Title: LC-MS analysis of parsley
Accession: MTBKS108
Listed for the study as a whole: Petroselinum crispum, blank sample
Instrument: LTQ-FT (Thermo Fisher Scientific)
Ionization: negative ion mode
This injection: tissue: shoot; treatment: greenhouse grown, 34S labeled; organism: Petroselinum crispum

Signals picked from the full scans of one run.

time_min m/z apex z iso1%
32.16 597.2019 3.0e4 1 29
32.16 873.2844 2.9e4 - -
32.16 313.0920 2.5e4 - -
32.16 501.1245 2.1e4 1 25
32.16 405.1400 1.5e4 - -
32.16 359.0982 1.4e4 - -
32.16 553.2120 1.1e4 - -
32.22 449.2022 9.0e4 1 21
32.22 595.1874 3.1e4 1 30
32.22 293.1241 2.9e4 - -
32.22 513.2150 2.1e4 - -
32.22 481.1929 1.5e4 - -
32.32 379.1613 3.0e4 1 16
32.32 355.0884 2.1e4 - -
32.32 763.1963 1.3e4 - -
32.32 168.0066 1.0e4 - -
32.40 895.2333 1.4e5 1 41
32.40 909.2496 8.8e4 1 44
32.40 315.0721 3.8e4 - -
32.40 541.2143 2.4e4 1 33
32.40 455.1773 2.1e4 - -
32.40 797.2714 1.7e4 - -
32.40 495.2070 1.7e4 - -
32.40 547.0395 1.6e4 - -
32.40 389.1449 1.5e4 - -
32.40 467.1814 1.2e4 - -
32.47 481.1333 1.8e4 1 24
32.47 647.2184 1.6e4 - -
32.47 236.0567 1.5e4 - -
32.47 383.1916 1.3e4 - -
32.53 457.1933 2.7e4 - -
32.53 411.1881 2.7e4 - -
32.53 624.1764 2.4e4 - -
32.53 345.0826 1.7e4 - -
32.53 381.1408 1.0e4 - -
32.58 367.1597 6.5e4 1 17
32.58 395.1561 4.9e4 1 19
32.58 357.1190 4.0e4 1 20
32.58 385.1536 4.0e4 - -
32.58 391.1243 3.6e4 - -
32.58 441.1614 2.5e4 1 20
32.58 403.1246 2.2e4 - -
32.58 437.1300 1.9e4 - -
32.58 571.2023 1.9e4 1 26
32.58 431.1587 1.6e4 - -
32.65 409.1717 6.4e4 1 18
32.65 363.1662 6.2e4 1 14
32.65 443.2136 1.5e4 - -
32.65 483.1736 1.5e4 - -
32.65 811.2867 1.3e4 - -
32.65 621.1674 1.2e4 - -
32.65 799.2364 1.0e4 - -
32.71 373.1141 5.7e4 1 16
32.71 605.2115 4.9e4 1 27
32.71 693.2226 2.3e4 - -
32.71 925.3190 2.1e4 1 54
32.71 607.1850 1.7e4 1 34
32.71 395.1942 1.6e4 - -
32.71 463.2176 1.5e4 - -
32.77 477.1976 6.6e4 - -
32.77 377.1454 4.5e4 1 20
32.77 529.1227 4.3e4 1 21
32.77 511.1122 2.8e4 1 21
32.77 485.1328 2.5e4 1 25
32.77 347.1718 1.8e4 - -
32.77 639.2142 1.5e4 - -
32.77 540.1944 1.3e4 - -
32.83 563.1258 4.9e4 - -
32.83 408.1249 4.8e4 1 17
32.83 519.1367 3.0e4 1 29
32.83 293.1243 3.0e4 - -
32.83 406.1290 2.5e4 - -
32.83 407.1550 2.3e4 - -
32.83 505.1565 2.3e4 1 24
32.83 361.1503 2.0e4 - -
32.83 593.2094 2.0e4 1 29
32.83 553.2134 1.9e4 - -
32.83 337.1509 1.9e4 - -
32.89 627.1569 5.7e4 1 30
32.89 501.2184 2.4e4 1 23
32.89 682.2351 1.1e4 - -
32.89 717.2789 1.0e4 - -
32.94 570.1815 4.5e4 - -
32.94 351.1312 3.3e4 1 15
32.94 392.1293 2.7e4 - -
32.94 503.1417 2.0e4 1 24
32.94 233.1032 1.4e4 - -
32.94 390.1342 1.2e4 - -
32.94 401.1252 1.1e4 - -
33.00 507.2075 1.1e5 1 24
33.00 461.2012 6.0e4 - -
33.00 431.1196 4.0e4 1 23
33.00 377.1819 3.6e4 1 17
33.00 815.3180 3.1e4 1 37
33.00 666.2394 1.4e4 1 41
33.05 478.2053 9.0e4 - -
33.05 419.1571 3.9e4 1 25
33.05 475.1108 3.6e4 1 18
33.05 521.1545 3.4e4 1 27
33.05 472.1585 2.3e4 - -
33.05 515.2332 1.1e4 - -
33.05 361.1146 1.1e4 - -
33.05 928.3865 1.0e4 - -
33.11 725.2489 2.0e4 - -
33.11 367.1632 1.8e4 - -
33.16 415.1821 1.1e5 1 17
33.16 345.1557 5.6e4 1 22
33.16 550.1924 4.8e4 - -
33.16 204.0304 3.8e4 - -
33.16 469.1598 3.4e4 - -
33.16 493.1568 2.9e4 1 20
33.16 654.2019 2.9e4 1 38
33.16 311.0984 2.4e4 - -
33.16 713.2849 2.4e4 1 33
33.16 381.1318 1.9e4 - -
33.16 929.3819 1.7e4 - -
33.16 463.1830 1.7e4 - -
33.16 673.1452 1.2e4 - -
33.16 897.3243 1.2e4 - -
33.16 467.1521 1.1e4 - -
33.16 838.3057 1.1e4 - -
33.16 552.2065 1.1e4 - -
33.21 479.1820 1.3e5 1 23
33.21 449.1668 1.2e5 1 18
33.21 795.3302 7.6e4 1 36
33.21 451.1826 7.1e4 1 19
33.21 609.1464 6.3e4 1 33
33.21 729.2828 5.6e4 1 33
33.21 564.1354 5.2e4 1 20
33.21 807.2535 3.8e4 1 30
33.21 323.1349 3.8e4 1 17
33.21 899.3407 1.8e4 1 45
33.21 408.1509 1.0e4 - -
33.29 343.1035 7.0e4 1 17
33.29 809.2700 6.9e4 1 38
33.29 839.3191 5.2e4 1 42
33.29 569.2093 2.2e4 - -
33.29 1091.2900 2.1e4 1 43
33.29 727.2324 2.0e4 1 53
33.29 335.1355 2.0e4 - -
33.29 883.3076 1.7e4 - -
33.35 405.1038 1.3e5 1 19
33.35 539.1636 4.2e4 1 19
33.35 197.0457 4.0e4 - -
33.35 521.1826 3.4e4 - -
33.35 381.1768 2.7e4 - -
33.35 723.2712 1.4e4 - -
33.35 837.3052 1.0e4 - -
33.35 413.1201 1.0e4 - -
33.40 611.2165 2.3e4 1 26
33.40 555.1925 2.0e4 - -
33.40 687.1963 1.4e4 - -
33.40 911.2987 1.3e4 - -
33.40 581.2469 1.1e4 - -
33.46 327.0921 5.4e4 1 14
33.46 251.1140 2.2e4 - -
33.46 777.2480 1.7e4 - -
33.46 351.1181 1.5e4 - -
33.51 597.2019 4.4e4 1 27
33.51 325.0963 3.9e4 - -
33.51 403.1245 1.8e4 - -
33.51 349.1503 1.0e4 - -
33.51 398.1095 1.0e4 - -
33.58 469.1929 8.5e4 1 20
33.58 549.1106 2.6e4 1 22
33.58 463.1464 2.6e4 - -
33.58 417.1400 2.3e4 - -
33.58 551.1979 2.2e4 - -
33.58 841.2920 2.1e4 1 35
33.58 571.2021 1.7e4 1 40
33.58 411.1875 1.7e4 - -
33.58 625.2730 1.6e4 - -
33.58 751.2495 1.6e4 1 30
33.58 457.1931 1.3e4 - -
33.58 467.1796 1.2e4 - -
33.58 975.3586 1.1e4 - -
33.64 411.1273 7.6e4 1 16
33.64 925.2806 5.3e4 1 47
33.64 405.1402 3.6e4 1 15
33.64 359.1351 2.8e4 - -
33.64 783.2968 2.4e4 1 38
33.64 537.1845 1.5e4 1 27
33.64 901.3518 1.1e4 - -
33.69 835.2791 4.9e4 1 44
33.69 703.3043 2.0e4 - -
33.69 325.1506 1.9e4 - -
33.69 827.3620 1.2e4 - -
33.69 605.2286 1.2e4 - -
33.69 915.3340 1.1e4 - -
33.75 549.1824 4.6e4 1 34
33.75 771.3295 4.0e4 1 38
33.75 873.3215 3.9e4 - -
33.75 769.3139 2.4e4 1 30
33.75 603.2148 1.5e4 1 57
33.75 949.3789 1.2e4 - -
33.75 787.3241 1.1e4 - -
33.79 903.3657 1.1e5 1 39
33.79 791.3183 7.0e4 1 36
33.79 873.8721 5.9e4 2 72
33.79 843.3123 5.4e4 1 34
